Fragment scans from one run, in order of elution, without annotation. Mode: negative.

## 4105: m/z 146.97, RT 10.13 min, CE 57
    61.99: 100

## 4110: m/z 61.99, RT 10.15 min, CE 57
    61.99: 100

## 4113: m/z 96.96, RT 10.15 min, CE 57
    78.96: 100
    79.96: 17
    96.96: 89

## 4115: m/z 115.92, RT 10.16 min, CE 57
    72.05: 16
    73.03: 16
    98.02: 26
    99.93: 100
    115.92: 24
    116.03: 4
    116.04: 13
    116.07: 7

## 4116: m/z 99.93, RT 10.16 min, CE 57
    65.85: 1
    81.93: 1
    95.98: 1
    99.93: 100

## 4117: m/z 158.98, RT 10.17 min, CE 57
    61.99: 5
    99.93: 5
    102.99: 62
    116.93: 6
    130.98: 100
    158.98: 4

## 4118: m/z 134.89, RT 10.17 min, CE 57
    51.03: 3
    99.93: 24
    104.68: 2
    134.87: 41
    134.89: 100

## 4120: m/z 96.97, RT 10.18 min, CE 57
    78.96: 100
    79.96: 17
    96.96: 85
    96.97: 12

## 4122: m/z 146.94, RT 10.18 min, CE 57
    61.99: 100

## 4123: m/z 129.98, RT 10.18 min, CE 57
    61.99: 59
    86.06: 17
    99.65: 6
    99.93: 100
    112.04: 6
    115.92: 38
    116.93: 19
    130.05: 5
    130.09: 52

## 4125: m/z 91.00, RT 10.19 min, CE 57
    50.65: 70
    68.75: 80
    80.33: 100
    91.03: 92

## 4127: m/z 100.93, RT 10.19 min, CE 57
    99.91: 2
    99.93: 100
    99.95: 1
    100.93: 5
    100.93: 1
    100.95: 1

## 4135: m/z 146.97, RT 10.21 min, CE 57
    61.99: 100

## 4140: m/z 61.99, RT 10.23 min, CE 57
    61.99: 100

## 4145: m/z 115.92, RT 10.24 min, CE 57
    72.05: 20
    73.03: 17
    89.01: 5
    98.02: 25
    99.01: 5
    99.93: 100
    115.92: 27
    116.03: 4
    116.04: 13
    116.07: 8

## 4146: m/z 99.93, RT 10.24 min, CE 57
    73.94: 1
    97.93: 1
    99.93: 100
    99.95: 2

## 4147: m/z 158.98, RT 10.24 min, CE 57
    61.99: 5
    99.93: 7
    102.99: 70
    130.98: 100
    131.99: 5
    158.98: 6

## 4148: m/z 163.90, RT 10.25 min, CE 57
    61.99: 36
    72.01: 10
    78.96: 35
    89.93: 17
    96.96: 8
    96.97: 42
    98.12: 9
    99.93: 9
    115.92: 55
    116.93: 100
    120.05: 9
    134.89: 79
    147.05: 46
    164.07: 34

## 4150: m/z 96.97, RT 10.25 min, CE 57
    78.96: 100
    79.96: 14
    96.96: 69
    96.97: 11

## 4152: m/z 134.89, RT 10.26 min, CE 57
    59.67: 3
    71.13: 3
    89.15: 3
    99.93: 18
    134.87: 47
    134.89: 100

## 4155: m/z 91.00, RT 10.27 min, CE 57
    50.57: 93
    55.98: 82
    56.25: 87
    56.34: 93
    58.56: 88
    59.36: 91
    59.58: 86
    61.68: 86
    61.91: 86
    62.26: 90
    65.72: 100
    66.26: 94
    67.02: 88
    68.80: 86
    72.93: 69
    74.98: 70
    75.17: 94
    78.24: 88
    80.94: 78
    81.63: 89
    83.75: 92
    91.34: 86

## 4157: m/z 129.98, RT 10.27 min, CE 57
    61.99: 69
    86.06: 14
    88.04: 12
    99.93: 100
    100.93: 10
    115.92: 42
    116.93: 27
    125.51: 5
    130.05: 7
    130.09: 53

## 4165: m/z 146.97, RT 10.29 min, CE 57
    61.99: 100

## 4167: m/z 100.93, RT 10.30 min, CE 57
    51.90: 12
    100.90: 19
    100.93: 100
    100.93: 25
    100.95: 16

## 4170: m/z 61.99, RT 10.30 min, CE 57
    61.99: 100

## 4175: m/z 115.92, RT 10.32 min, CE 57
    72.05: 15
    73.03: 14
    89.01: 5
    93.58: 4
    98.02: 32
    99.93: 100
    115.92: 29
    116.03: 4
    116.04: 12
    116.07: 8

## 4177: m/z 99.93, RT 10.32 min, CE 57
    55.81: 1
    81.64: 1
    99.91: 2
    99.93: 100

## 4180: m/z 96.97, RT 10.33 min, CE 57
    78.96: 100
    79.96: 10
    96.96: 56
    96.97: 11

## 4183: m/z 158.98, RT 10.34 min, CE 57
    54.52: 4
    61.99: 15
    71.29: 5
    98.46: 4
    99.93: 15
    102.99: 79
    116.93: 14
    130.98: 100
    155.07: 5
    158.98: 5

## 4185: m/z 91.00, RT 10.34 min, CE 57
    57.31: 100
    60.83: 94
    78.43: 100
    84.90: 87

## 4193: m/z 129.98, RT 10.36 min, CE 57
    60.29: 4
    61.99: 49
    64.59: 4
    86.06: 9
    93.58: 4
    99.93: 100
    115.92: 34
    116.93: 20
    130.09: 43

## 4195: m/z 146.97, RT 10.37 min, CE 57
    61.99: 100

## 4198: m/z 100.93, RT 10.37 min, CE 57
    95.04: 10
    100.90: 15
    100.93: 100
    100.93: 20

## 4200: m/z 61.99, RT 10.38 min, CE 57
    61.99: 100

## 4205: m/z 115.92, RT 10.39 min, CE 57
    70.03: 6
    72.05: 26
    73.03: 24
    89.01: 5
    98.02: 38
    99.01: 6
    99.93: 100
    115.92: 23
    116.03: 5
    116.04: 21
    116.07: 8

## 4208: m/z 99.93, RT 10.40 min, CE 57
    63.37: 1
    64.79: 1
    72.84: 1
    76.25: 1
    97.93: 2
    99.90: 2
    99.93: 100

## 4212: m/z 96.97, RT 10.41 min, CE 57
    78.96: 100
    79.96: 10
    96.96: 53
    96.97: 12

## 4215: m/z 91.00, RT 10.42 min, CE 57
    51.56: 96
    53.32: 100
    54.63: 91
    56.50: 90
    56.94: 98
    58.03: 85
    59.30: 92
    59.92: 80
    60.17: 88
    62.05: 76
    62.08: 76
    63.25: 88
    64.43: 92
    65.86: 91
    68.01: 88
    69.05: 75
    69.53: 99
    71.26: 95
    73.02: 73
    73.86: 86
    82.12: 89
    87.28: 87
    87.83: 86
    89.06: 72

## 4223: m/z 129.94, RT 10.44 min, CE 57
    61.99: 38
    86.06: 7
    99.93: 100
    100.93: 5
    112.04: 5
    115.92: 38
    116.93: 22
    130.09: 34

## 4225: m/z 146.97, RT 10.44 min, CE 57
    61.99: 100

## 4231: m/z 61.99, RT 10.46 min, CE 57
    61.99: 100

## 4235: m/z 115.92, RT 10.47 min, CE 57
    70.03: 5
    72.05: 29
    73.03: 28
    88.04: 5
    98.02: 33
    99.93: 100
    115.92: 19
    116.03: 9
    116.04: 16
    116.07: 11

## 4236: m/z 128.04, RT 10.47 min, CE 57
    73.79: 4
    128.04: 100

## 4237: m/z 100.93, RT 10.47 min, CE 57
    80.10: 15
    100.90: 25
    100.93: 100
    100.95: 18

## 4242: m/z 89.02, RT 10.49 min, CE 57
    55.22: 11
    89.02: 100

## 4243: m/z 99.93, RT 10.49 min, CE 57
    52.21: 2
    62.17: 2
    69.73: 2
    99.93: 100

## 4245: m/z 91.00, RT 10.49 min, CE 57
    50.12: 90
    54.18: 96
    77.23: 93
    84.55: 100

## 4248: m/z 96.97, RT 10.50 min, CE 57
    78.96: 100
    79.96: 8
    96.96: 45
    96.97: 11

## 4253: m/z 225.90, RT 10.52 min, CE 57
    61.99: 29
    86.38: 9
    87.92: 12
    92.92: 35
    122.89: 48
    136.91: 17
    141.91: 100
    179.90: 9

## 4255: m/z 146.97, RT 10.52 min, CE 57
    61.99: 100

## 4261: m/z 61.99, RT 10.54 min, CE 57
    61.99: 100

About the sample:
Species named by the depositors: Eggerthella lenta
Acquired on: Thermo Q Exactive HF hybrid Orbitrap
Sample: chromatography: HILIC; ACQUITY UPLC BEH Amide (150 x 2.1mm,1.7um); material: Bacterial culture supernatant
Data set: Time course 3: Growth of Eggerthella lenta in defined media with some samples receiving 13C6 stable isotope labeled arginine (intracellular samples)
